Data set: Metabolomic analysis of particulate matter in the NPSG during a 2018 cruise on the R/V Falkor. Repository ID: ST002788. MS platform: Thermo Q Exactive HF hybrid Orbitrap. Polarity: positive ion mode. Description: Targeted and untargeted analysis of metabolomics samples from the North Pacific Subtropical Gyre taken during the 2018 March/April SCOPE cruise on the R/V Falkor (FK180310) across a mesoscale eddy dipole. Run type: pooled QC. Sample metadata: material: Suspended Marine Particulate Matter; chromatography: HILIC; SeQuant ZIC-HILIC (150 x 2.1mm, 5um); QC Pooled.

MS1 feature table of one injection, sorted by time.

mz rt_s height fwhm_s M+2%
270.012 589 1.1e5 165 -
166.086 589 8.4e4 274 -
167.071 589 6.4e4 110 -
240.986 589 5.4e4 18 -
140.047 589 5.3e4 8 -
352.980 589 5.2e4 23 -
192.069 589 5.2e4 12 -
142.123 589 4.3e4 10 -
185.154 589 4.2e4 6 -
225.984 589 4.0e4 8 -
303.119 590 2.4e5 16 -
146.092 590 1.9e5 13 -
165.051 590 1.9e5 183 -
238.988 590 1.4e5 195 -
264.144 590 1.1e5 113 -
396.970 590 9.8e4 31 -
230.139 590 9.3e4 116 -
267.977 590 9.0e4 141 -
98.097 590 8.9e4 194 -
250.111 590 7.3e4 12 -
168.102 590 6.3e4 299 -
218.102 590 6.0e4 23 -
299.149 590 5.4e4 35 -
318.228 590 4.4e4 6 -
257.102 590 4.3e4 19 -
234.134 591 1.5e5 211 -
226.180 591 4.7e4 42 -
404.265 591 4.0e4 6 -
101.060 592 1.8e5 517 -
160.013 592 1.3e5 196 -
95.050 592 9.4e4 35 -
120.066 592 8.5e4 32 -
246.134 592 6.3e4 55 -
283.283 592 5.8e4 16 -
241.155 592 5.4e4 26 -
121.966 592 4.2e4 8 -
116.989 592 4.1e4 6 -
271.116 592 4.0e4 12 -
198.149 592 3.7e4 4 -
153.055 593 1.2e5 292 -
228.123 593 7.5e4 102 -
406.244 593 6.7e4 37 -
224.037 593 5.7e4 18 -
374.217 593 4.9e4 15 -
285.133 593 4.1e4 15 -
89.108 593 4.8e4 16 -
368.098 594 4.5e4 6 -
350.218 595 1.2e5 200 -
121.065 595 7.2e4 48 -
173.081 595 5.7e4 203 -
390.212 595 4.8e4 28 -
98.995 595 4.6e4 17 -
96.081 596 1.3e5 214 -
210.072 596 1.2e5 13 -
352.233 596 9.6e4 95 -
316.212 596 8.3e4 212 -
167.154 596 8.2e4 122 -
240.998 596 5.9e4 27 -
222.024 596 5.5e4 31 -
191.107 596 5.1e4 56 -
137.060 596 4.6e4 27 -
127.112 596 4.4e4 6 -
113.097 596 4.3e4 7 -
334.186 597 2.4e5 403 -
139.123 597 2.0e5 214 -
131.054 597 1.5e5 14 -
320.207 597 1.5e5 198 -
101.071 597 1.1e5 35 -
288.181 597 1.1e5 202 -
138.028 597 1.1e5 198 -
348.202 597 1.0e5 209 -
174.113 597 8.3e4 113 -
274.274 597 6.5e4 203 -
390.249 597 5.9e4 22 -
360.238 597 5.7e4 25 -
313.143 597 5.0e4 13 -
272.149 597 4.5e4 20 -
185.154 597 4.4e4 15 -
139.075 598 3.2e5 524 -
291.069 598 1.7e5 11 -
362.218 598 1.4e5 205 -
202.108 598 1.3e5 12 -
322.186 598 1.3e5 179 -
332.083 598 1.2e5 12 -
276.181 598 1.2e5 201 -
290.196 598 9.7e4 107 -
274.165 598 9.0e4 374 -
171.077 598 8.1e4 14 -
360.202 598 6.8e4 14 -
241.107 598 6.6e4 41 -
382.244 598 6.3e4 193 -
223.021 598 5.7e4 26 -
149.060 598 5.1e4 65 -
294.155 598 5.0e4 24 -
83.038 598 4.6e4 12 -
154.123 598 4.2e4 17 -
222.953 598 4.2e4 23 -
264.181 598 4.2e4 7 -
278.160 599 2.0e5 206 -
308.171 599 9.6e4 204 -
85.029 599 7.3e4 24 -
308.207 599 7.1e4 39 -
177.091 599 5.1e4 5 -
172.097 599 4.8e4 16 -
165.128 599 4.7e4 31 -
341.196 599 4.6e4 47 -
137.056 599 3.8e4 6 -
366.213 600 6.0e4 56 -
112.084 600 5.7e4 68 -
111.069 600 4.4e4 7 -
226.108 600 4.4e4 8 -
332.170 600 4.2e4 8 -
96.045 600 3.7e4 22 -
146.081 601 1.2e5 165 -
93.070 601 1.2e5 507 -
376.233 601 1.0e5 204 -
127.039 601 6.5e4 13 -
338.217 601 6.2e4 38 -
118.123 601 5.8e4 196 -
285.030 601 5.3e4 24 -
97.029 601 5.2e4 10 -
266.160 601 4.9e4 25 -
227.313 601 3.9e4 13 -
282.119 602 1.3e5 12 -
106.087 602 9.2e4 325 -
258.134 602 7.1e4 217 -
216.086 602 5.3e4 21 -
404.265 602 5.0e4 18 -
133.061 602 4.9e4 4 -
378.249 602 4.5e4 31 -
228.131 602 3.9e4 13 -
245.969 602 3.8e4 23 -
102.046 603 5.3e4 7 -
136.022 603 4.6e4 30 -
152.047 603 4.3e4 9 -
204.123 603 2.2e5 37 -
377.133 603 1.7e5 13 -
365.106 603 1.6e5 12 -
131.118 603 1.3e5 198 -
378.213 603 1.2e5 204 -
371.187 603 8.0e4 11 -
306.155 603 7.0e4 204 -
337.153 603 6.7e4 11 -
408.223 603 6.2e4 203 -
251.128 603 4.5e4 10 -
225.123 603 3.8e4 6 -
151.112 604 1.0e5 507 -
185.117 604 1.0e5 417 -
365.093 604 9.2e4 12 -
89.042 604 7.7e4 10 -
151.070 604 5.8e4 14 -
143.070 604 5.4e4 91 -
368.097 604 5.2e4 23 -
106.038 604 5.2e4 5 -
161.096 604 5.0e4 53 -
376.142 604 5.0e4 5 -
225.149 604 4.6e4 48 -
104.082 604 4.5e4 5 -
287.149 604 4.2e4 12 -
240.986 604 4.1e4 20 -
399.115 604 4.1e4 4 -
133.061 605 7.1e4 15 -
348.238 605 5.6e4 74 -
436.254 605 5.6e4 35 -
182.024 605 5.3e4 13 -
196.097 605 4.7e4 27 -
198.149 605 4.6e4 14 -
310.186 605 4.0e4 15 -
145.050 606 7.7e4 16 -
196.133 606 5.5e4 167 -
318.112 606 5.1e4 29 -
114.956 606 4.9e4 15 -
140.082 607 4.0e4 17 -
216.123 608 1.2e5 20 -
192.102 608 5.7e4 16 -
182.165 608 4.7e4 20 -
354.099 608 4.4e4 9 -
127.112 608 4.2e4 11 -
151.123 609 8.5e4 320 -
108.081 609 4.0e4 22 -
100.087 610 4.6e4 18 -
241.155 610 4.2e4 9 -
418.244 611 5.1e4 30 -
84.056 611 4.9e4 26 -
126.035 611 4.8e4 66 -
330.191 611 4.6e4 6 -
172.133 611 3.9e4 13 -
189.076 612 6.1e4 35 -
149.133 612 4.2e4 5 -
248.149 613 1.7e5 482 -
85.065 613 5.4e4 77 -
315.180 613 4.7e4 12 -
272.186 613 4.0e4 10 -
121.973 613 3.9e4 16 -
188.128 613 1.3e5 519 -
122.970 613 5.5e4 20 -
231.123 613 4.7e4 27 -
167.143 613 4.4e4 36 -
272.150 613 4.4e4 13 -
302.925 614 6.1e4 54 -
137.060 614 5.9e4 169 -
394.244 614 5.8e4 193 -
360.202 614 5.5e4 13 -
224.128 614 5.2e4 48 -
237.954 614 4.5e4 8 -
251.164 614 4.1e4 47 -
313.164 614 3.9e4 7 -
286.165 614 3.8e4 12 -
125.096 615 2.0e5 485 -
262.165 615 1.8e5 205 -
364.233 615 1.3e5 198 -
181.170 615 1.1e5 481 -
182.045 615 1.1e5 85 -
178.123 615 6.4e4 77 -
183.138 615 6.1e4 77 -
311.185 615 5.2e4 74 -
285.030 615 4.7e4 11 -
119.069 615 4.3e4 26 -
260.186 615 4.1e4 6 -
346.186 615 4.0e4 30 -
86.061 616 1.6e5 32 -
292.176 616 1.5e5 204 -
392.228 616 1.1e5 206 -
87.045 616 8.9e4 15 -
143.067 616 8.0e4 56 -
131.070 616 7.5e4 208 -
357.099 616 7.3e4 53 -
374.217 616 6.0e4 164 -
398.994 616 5.5e4 39 -
251.985 616 5.5e4 56 -
214.144 616 5.2e4 59 -
166.098 616 4.8e4 63 -
187.144 616 4.6e4 43 -
223.097 616 4.6e4 21 -
251.128 616 4.5e4 11 -
261.134 616 4.2e4 8 -
101.985 616 4.1e4 7 -
175.112 616 4.1e4 15 -
297.170 619 5.0e4 41 -
113.071 619 3.9e4 9 -
114.956 621 3.9e4 7 -
91.543 622 4.7e4 13 -
118.062 623 1.5e5 11 -
106.050 623 1.5e5 17 -
313.164 623 5.2e4 14 -
83.038 623 5.0e4 10 -
245.139 623 4.6e4 53 -
285.133 623 4.2e4 10 -
182.060 623 4.1e4 9 -
122.689 623 4.1e4 7 -
249.185 623 4.0e4 11 -
325.202 623 3.9e4 8 -
302.160 624 6.6e4 200 -
88.040 624 6.3e4 20 -
145.061 624 5.4e4 9 -
144.052 624 5.4e4 95 -
127.112 624 4.7e4 6 -
418.244 624 4.6e4 15 -
337.205 624 3.8e4 16 -
245.969 624 3.8e4 9 -
272.186 624 3.7e4 30 -
228.160 625 3.9e4 12 -
203.092 625 3.7e4 22 -
185.154 625 3.7e4 17 -
180.062 627 2.7e5 15 -
285.030 627 6.2e4 18 -
183.036 627 5.4e4 44 -
179.143 627 5.0e4 32 -
221.089 627 4.9e4 9 -
294.155 627 3.9e4 7 -
408.259 628 6.5e4 174 -
253.180 628 4.8e4 8 -
165.114 628 4.3e4 12 -
237.019 628 4.3e4 7 -
176.026 628 4.2e4 8 -
244.191 628 3.9e4 15 -
318.155 628 3.8e4 15 -
198.149 628 3.8e4 15 -
238.053 629 7.6e4 17 -
152.036 629 4.5e4 29 -
438.270 629 4.1e4 13 -
184.181 630 7.6e4 195 -
98.061 630 6.4e4 222 -
266.223 630 5.8e4 185 -
153.128 630 5.1e4 9 -
318.112 630 4.0e4 28 -
240.986 630 3.9e4 17 -
404.265 630 3.7e4 5 -
338.218 631 5.9e4 66 -
222.024 631 4.3e4 28 -
261.133 631 4.1e4 30 -
165.064 632 1.2e5 78 -
179.054 632 6.9e4 60 -
140.067 632 5.1e4 15 -
98.995 632 4.0e4 11 -
88.113 633 1.0e5 613 -
122.970 633 5.3e4 46 -
156.983 633 4.5e4 14 -
138.055 633 4.2e4 11 -
106.038 633 4.0e4 11 -
138.100 633 3.9e4 11 -
113.096 633 5.3e4 113 -
160.097 633 5.0e4 38 -
245.139 633 4.8e4 5 -
108.081 633 4.1e4 18 -
218.103 633 4.1e4 23 -
136.076 633 4.0e4 15 -
170.118 634 1.4e5 509 -
332.207 634 9.5e4 206 -
354.060 634 6.7e4 23 -
241.004 634 4.1e4 8 -
225.123 634 4.0e4 17 -
83.050 634 4.0e4 36 -
348.071 635 1.2e5 26 -
93.041 636 3.8e4 7 -
416.052 637 6.3e4 29 -
157.170 637 5.9e4 105 -
123.394 639 4.3e4 10 -
198.149 639 4.1e4 17 -
106.038 640 4.2e4 8 -
175.072 641 5.6e4 15 -
115.557 641 4.3e4 20 -
142.123 641 4.2e4 23 -
113.071 642 4.6e4 25 -
159.077 642 9.4e4 16 -
253.965 642 4.1e4 12 -
176.103 643 1.3e5 13 -
350.181 643 6.2e4 99 -
251.128 643 4.7e4 23 -
231.123 643 4.3e4 13 -
140.067 643 4.0e4 21 -
152.047 643 3.8e4 10 -
143.154 644 4.6e4 68 -
196.097 644 4.3e4 37 -
136.022 644 4.2e4 9 -
390.249 645 5.2e4 40 -
397.972 645 5.2e4 30 -
154.123 645 4.6e4 162 -
315.180 646 4.3e4 29 -
172.133 646 4.2e4 25 -
413.988 647 5.8e4 63 -
124.038 648 2.4e5 198 -
259.031 648 7.2e4 15 -
368.098 648 6.2e4 50 -
318.155 648 4.4e4 5 -
227.212 648 4.1e4 17 -
325.202 648 3.7e4 12 -
102.055 649 1.5e5 15 -
252.083 649 1.2e5 12 -
199.133 649 5.7e4 98 -
156.983 649 4.9e4 25 -
175.112 649 4.1e4 5 -
253.180 649 4.1e4 19 -
211.057 650 1.3e5 13 -
137.056 650 3.8e4 13 -
378.249 650 3.7e4 15 -
233.039 651 6.3e4 14 -
207.138 651 4.7e4 11 -
390.212 651 4.0e4 10 -
241.004 651 3.8e4 15 -
90.092 652 7.1e4 204 -
336.096 652 4.5e4 5 -
222.953 652 4.4e4 21 -
354.099 652 4.2e4 15 -
335.190 652 4.0e4 12 -
318.228 652 3.8e4 8 -
329.158 652 3.7e4 6 -
285.145 652 7.4e4 14 -
96.045 652 4.1e4 7 -
179.143 653 4.9e4 23 -
324.202 656 1.0e5 198 -
229.107 656 5.3e4 98 -
225.149 656 5.0e4 14 -
127.112 656 4.5e4 24 -
108.081 656 4.3e4 11 -
149.133 656 4.2e4 33 -
418.160 657 1.6e5 13 -
83.038 657 4.9e4 22 -
366.212 657 4.8e4 13 -
216.006 657 3.7e4 6 -
360.150 658 4.9e4 11 -
377.146 659 1.2e5 12 -
126.035 659 5.1e4 26 -
371.187 660 8.6e4 11 -
436.254 660 6.0e4 149 -
184.105 660 4.7e4 19 -
308.991 660 4.5e4 9 -
222.149 660 3.9e4 7 -
418.244 661 4.1e4 23 -
162.076 661 4.0e4 8 -
222.024 662 4.6e4 27 -
404.264 662 4.2e4 31 -
271.116 662 4.1e4 11 -
261.134 662 3.8e4 5 -
287.149 662 4.6e4 12 -
182.078 663 6.0e4 187 -
273.133 663 6.0e4 213 -
325.202 663 4.0e4 17 -
327.180 663 4.0e4 8 -
192.062 664 6.7e4 187 -
